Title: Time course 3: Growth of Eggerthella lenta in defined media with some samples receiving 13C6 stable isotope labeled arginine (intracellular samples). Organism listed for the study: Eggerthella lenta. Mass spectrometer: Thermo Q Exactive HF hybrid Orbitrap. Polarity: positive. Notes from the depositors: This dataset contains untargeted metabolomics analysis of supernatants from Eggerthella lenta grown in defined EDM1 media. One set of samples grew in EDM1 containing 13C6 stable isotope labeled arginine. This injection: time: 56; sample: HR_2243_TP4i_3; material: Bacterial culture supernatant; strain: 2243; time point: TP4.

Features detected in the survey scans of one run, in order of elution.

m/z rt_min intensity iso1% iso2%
160.1333 3.24 1.1e5 - -
96.9610 3.24 8.8e4 - -
141.9898 3.24 5.7e4 - -
99.9691 3.24 4.3e4 - -
139.0887 3.26 8.7e4 - -
196.1836 3.26 8.5e4 - -
99.0138 3.26 5.4e4 - -
208.1541 3.27 1.5e5 - -
184.1695 3.27 1.4e5 - -
77.0390 3.29 6.3e5 - -
313.1436 3.29 5.6e4 - -
220.1183 3.29 4.9e4 - -
437.7969 3.29 4.3e4 - -
200.1848 3.29 4.2e4 - -
213.2132 3.30 1.5e5 - -
96.9610 3.30 9.6e4 - -
141.9694 3.30 6.5e4 - -
196.9437 3.30 4.5e4 - -
140.9667 3.30 4.4e4 - -
195.3994 3.30 4.2e4 - -
170.0814 3.31 2.7e5 - -
198.1958 3.31 8.6e4 - -
394.3528 3.31 5.1e4 - -
214.1162 3.32 1.4e5 - -
99.0138 3.32 7.5e4 - -
233.1220 3.32 5.6e4 - -
135.1018 3.32 4.9e4 - -
181.1701 3.32 4.9e4 - -
230.2477 3.32 4.8e4 - -
181.1336 3.32 4.6e4 - -
228.0082 3.32 4.4e4 - -
152.0475 3.32 4.3e4 - -
215.1050 3.34 8.8e4 - -
377.9576 3.34 8.3e4 - -
219.0482 3.34 5.1e4 - -
196.1561 3.34 1.1e5 - -
237.0060 3.36 4.4e5 - -
197.1679 3.36 1.0e5 - -
196.1519 3.36 7.1e4 - -
219.1128 3.36 6.7e4 - -
328.1216 3.36 6.5e4 - -
142.1592 3.36 5.7e4 - -
214.1495 3.37 2.3e5 - -
482.8612 3.37 5.2e4 - -
435.8199 3.37 4.9e4 - -
110.5219 3.38 4.6e4 - -
182.9691 3.40 5.2e4 - -
214.2045 3.40 4.7e4 - -
214.1193 3.41 7.9e4 - -
144.9756 3.41 7.0e4 - -
214.0334 3.42 2.9e5 - -
142.0040 3.42 1.7e5 - -
182.9763 3.42 1.6e5 - -
184.9895 3.42 1.0e5 - -
182.9400 3.42 5.6e4 - -
121.0398 3.43 9.3e4 - -
214.0567 3.43 6.6e4 - -
196.2218 3.43 5.4e4 - -
158.0241 3.46 9.8e4 - -
214.0307 3.47 3.0e5 - -
215.1049 3.47 1.1e5 - -
183.9851 3.47 9.9e4 - -
141.9269 3.47 7.2e4 - -
99.0138 3.47 7.2e4 - -
599.3903 3.47 6.1e4 - -
206.0669 3.47 5.6e4 - -
260.1511 3.47 4.9e4 - -
219.0483 3.47 4.2e4 - -
300.1990 3.48 3.0e5 28 -
214.1122 3.48 1.7e5 - -
196.1546 3.48 1.0e5 - -
198.1960 3.48 1.0e5 - -
144.9888 3.48 7.5e4 - -
366.7981 3.48 5.3e4 - -
231.1302 3.49 6.3e4 - -
232.1133 3.49 5.3e4 - -
144.0810 3.49 4.4e4 - -
343.2121 3.49 4.2e4 - -
115.9642 3.50 9.6e4 - -
118.0683 3.50 6.7e4 - -
194.1584 3.50 5.2e4 - -
140.1435 3.52 9.1e4 - -
244.8668 3.52 5.3e4 - -
218.0912 3.52 4.8e4 - -
268.1396 3.52 4.2e4 - -
77.0389 3.53 5.5e5 - -
214.1488 3.53 2.3e5 14 -
112.9560 3.53 1.6e5 - -
238.1235 3.53 1.4e5 - -
96.9611 3.53 1.0e5 - -
277.8604 3.53 5.5e4 - -
140.9667 3.53 4.7e4 - -
400.8224 3.53 4.5e4 - -
196.1806 3.54 2.4e5 - -
215.1052 3.54 1.1e5 - -
197.1679 3.54 9.0e4 - -
196.1553 3.54 8.8e4 - -
214.0590 3.56 8.8e4 - -
144.9755 3.56 6.9e4 - -
214.1527 3.56 6.3e4 - -
182.9978 3.56 5.2e4 - -
74.0938 3.56 5.1e4 - -
152.1071 3.57 4.8e4 - -
214.1456 3.58 2.9e5 - -
214.0672 3.58 2.3e5 - -
115.9642 3.58 9.3e4 - -
196.2218 3.58 6.7e4 - -
355.8769 3.58 5.1e4 - -
437.7967 3.58 4.2e4 - -
182.9691 3.59 4.6e4 - -
214.1314 3.60 5.4e4 - -
150.0551 3.61 6.5e4 - -
99.0137 3.61 6.0e4 - -
88.1122 3.62 3.6e5 - -
141.9524 3.62 1.9e5 - -
209.9460 3.62 6.1e4 - -
182.1538 3.62 5.6e4 - -
187.9814 3.62 5.2e4 - -
98.5122 3.63 6.5e5 - -
137.1076 3.63 1.3e5 - -
215.1048 3.63 9.3e4 - -
144.9890 3.63 7.2e4 - -
121.0650 3.63 4.4e4 - -
258.8860 3.63 4.3e4 - -
196.1615 3.64 2.4e5 - -
141.9531 3.64 1.7e5 - -
182.9768 3.64 1.5e5 - -
253.1917 3.64 1.3e5 - -
404.8166 3.64 4.8e4 - -
214.0331 3.70 3.1e5 - -
197.1680 3.70 1.0e5 - -
214.0600 3.70 8.4e4 - -
214.0511 3.70 5.7e4 - -
320.8842 3.70 4.6e4 - -
78.0422 3.70 4.6e4 - -
130.1592 3.71 1.5e5 - -
196.1192 3.71 7.3e4 - -
234.1153 3.71 6.1e4 - -
214.0468 3.71 5.7e4 - -
99.0135 3.74 5.7e4 - -
213.9802 3.75 1.7e5 - -
255.0064 3.75 7.0e4 - -
214.0536 3.75 5.4e4 - -
210.1849 3.75 4.2e4 - -
96.9611 3.76 1.1e5 - -
196.2222 3.76 7.1e4 - -
359.9103 3.76 6.5e4 - -
228.0083 3.76 4.3e4 - -
214.1234 3.79 6.8e4 - -
213.9664 3.80 4.4e4 - -
214.1191 3.81 9.8e4 - -
61.0399 3.82 5.0e5 - -
196.1870 3.82 6.4e4 - -
106.0500 3.82 5.0e4 - -
214.0354 3.83 1.7e5 - -
141.9692 3.83 4.7e4 - -
200.0745 3.84 5.2e4 - -
243.2076 3.85 1.3e5 - -
436.8192 3.85 5.5e4 - -
228.2322 3.85 5.0e4 - -
182.9695 3.85 4.3e4 - -
214.0284 3.86 1.3e5 - -
331.9154 3.86 1.1e5 - -
143.9811 3.86 7.5e4 - -
143.0897 3.86 6.9e4 - -
320.2797 3.86 6.6e4 - -
214.1297 3.87 6.4e4 - -
100.0394 3.87 4.2e4 - -
196.1176 3.89 6.1e4 - -
214.2108 3.89 4.9e4 - -
140.9667 3.89 4.5e4 - -
77.0390 3.90 6.0e5 8 -
198.1767 3.90 2.4e5 - -
214.1370 3.90 5.2e4 - -
432.2385 3.90 4.5e4 - -
176.1438 3.90 4.3e4 - -
214.1189 3.93 9.3e4 - -
304.2847 3.93 5.5e4 - -
159.0268 3.94 4.4e4 - -
214.9774 3.95 9.5e4 - -
213.2074 3.95 8.2e4 - -
197.0012 3.95 4.3e4 - -
80.0496 3.95 4.2e4 - -
214.1121 3.96 2.3e5 - -
215.1049 3.96 1.2e5 - -
197.1679 3.96 9.9e4 - -
218.1536 3.96 6.0e4 - -
258.8861 3.96 4.7e4 - -
434.8223 3.96 4.4e4 - -
142.0864 3.97 6.8e5 - -
144.1021 3.97 6.3e5 - -
198.1768 3.97 2.9e5 - -
196.2212 3.97 7.2e4 - -
214.0407 3.97 4.5e4 - -
135.1018 3.97 4.2e4 - -
140.1072 3.98 3.3e5 - -
196.1523 3.98 6.4e4 - -
182.1538 3.98 4.9e4 - -
164.1072 3.98 4.5e4 - -
183.9846 4.00 1.1e5 - -
